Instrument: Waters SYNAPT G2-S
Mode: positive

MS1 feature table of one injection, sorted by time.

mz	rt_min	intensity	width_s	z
755.4804	11.96	1.2e3	40	-
723.4477	11.96	9.4e2	29	-
824.5191	11.96	9.1e2	33	-
770.9132	11.96	9.0e2	32	-
773.4974	12.02	1.7e3	45	-
732.4632	12.02	1.4e3	40	-
179.0636	12.02	1.0e3	82	-
715.4514	12.02	9.4e2	25	-
750.4799	12.02	9.0e2	57	-
723.4704	12.08	1.7e3	32	-
125.0825	12.08	1.5e3	118	-
828.5353	12.08	1.5e3	33	-
826.5348	12.08	1.5e3	52	-
719.4700	12.08	1.4e3	40	-
807.5181	12.08	1.2e3	37	-
718.4545	12.08	1.2e3	29	-
173.0784	12.08	1.2e3	54	-
761.4816	12.08	9.5e2	57	-
776.7084	12.08	9.2e2	32	-
834.5448	12.08	9.2e2	37	-
772.5896	12.16	1.3e3	40	-
681.4250	12.16	1.1e3	29	-
739.4721	12.21	1.7e3	49	-
782.4873	12.21	1.5e3	29	-
737.4718	12.21	1.3e3	40	-
775.5132	12.21	1.2e3	37	-
800.1304	12.21	7.9e2	20	-
845.5429	12.30	1.8e3	20	-
839.5455	12.30	1.1e3	49	-
756.4719	12.30	1.0e3	24	-
836.6634	12.30	1.0e3	21	-
838.5414	12.30	9.7e2	42	-
814.5314	12.30	8.5e2	53	-
716.5385	12.35	1.7e3	20	-
792.5016	12.35	1.0e3	29	-
317.1201	12.43	1.1e3	57	-
839.6267	12.55	1.3e3	28	-
792.5395	12.63	1.4e3	49	-
823.5263	12.63	1.0e3	20	-
768.4980	12.63	9.4e2	37	-
752.4906	12.63	9.2e2	17	-
731.4788	12.63	8.6e2	28	-
810.5218	12.63	7.6e2	45	-
767.5054	12.63	7.2e2	28	-
174.1270	12.63	6.2e2	44	-
734.5719	12.69	1.7e3	32	-
816.5289	12.69	1.5e3	42	-
794.0558	12.69	8.4e2	28	-
815.5316	12.69	8.2e2	25	-
821.5090	12.77	8.2e2	37	-
847.5180	12.83	1.4e3	28	-
816.5535	12.83	1.2e3	28	-
831.5454	12.91	1.7e3	52	-
764.5035	12.91	1.1e3	49	-
815.6249	12.91	7.0e2	20	-
819.5588	12.97	1.4e3	24	-
758.5492	12.97	1.4e3	36	-
736.5653	12.97	8.5e2	20	-
787.4990	12.97	6.6e2	17	-
735.5509	12.97	6.4e2	49	-
747.5933	13.11	1.1e3	29	-
834.6026	13.30	1.8e3	33	-
116.9753	13.59	9.5e2	41	-
154.9904	13.59	6.3e2	25	-
194.1169	13.65	9.3e2	17	-
197.9138	13.65	7.5e2	28	-
156.8901	13.73	1.7e3	21	-
184.8845	13.73	1.4e3	21	-
291.8644	13.73	1.1e3	32	-
258.8616	13.73	1.0e3	37	-
196.8862	13.73	6.9e2	33	-
215.8881	13.73	6.5e2	28	-
229.8589	13.73	4.9e2	33	-
273.8548	13.73	4.4e2	28	-
270.8861	13.73	3.6e2	48	-
293.8545	13.79	1.4e3	12	-
145.9297	13.79	6.3e2	36	-
201.8651	13.79	4.7e2	33	-
211.8944	13.79	4.5e2	28	-
363.7888	13.79	4.2e2	36	-
194.9475	13.79	2.8e2	61	-
258.8853	13.87	1.8e3	45	1
295.8349	13.87	9.4e2	56	1
173.8697	13.87	9.2e2	32	-
193.9300	13.87	6.4e2	40	-
243.8963	13.87	6.3e2	23	-
151.9436	13.87	4.1e2	28	-
240.8940	13.87	3.9e2	23	-
243.8833	13.87	3.6e2	20	-
159.9653	13.87	2.3e2	25	-
297.8739	13.87	2.2e2	36	-
303.8821	13.93	1.6e3	43	-
348.8860	13.93	9.6e2	68	-
136.4624	13.93	8.5e2	33	-
408.7843	13.93	6.5e2	36	-
149.9558	13.93	6.1e2	36	-
373.8123	13.93	5.9e2	28	-
171.4194	13.93	4.7e2	33	-
329.8049	13.93	4.6e2	28	-
280.8679	13.93	4.3e2	53	-
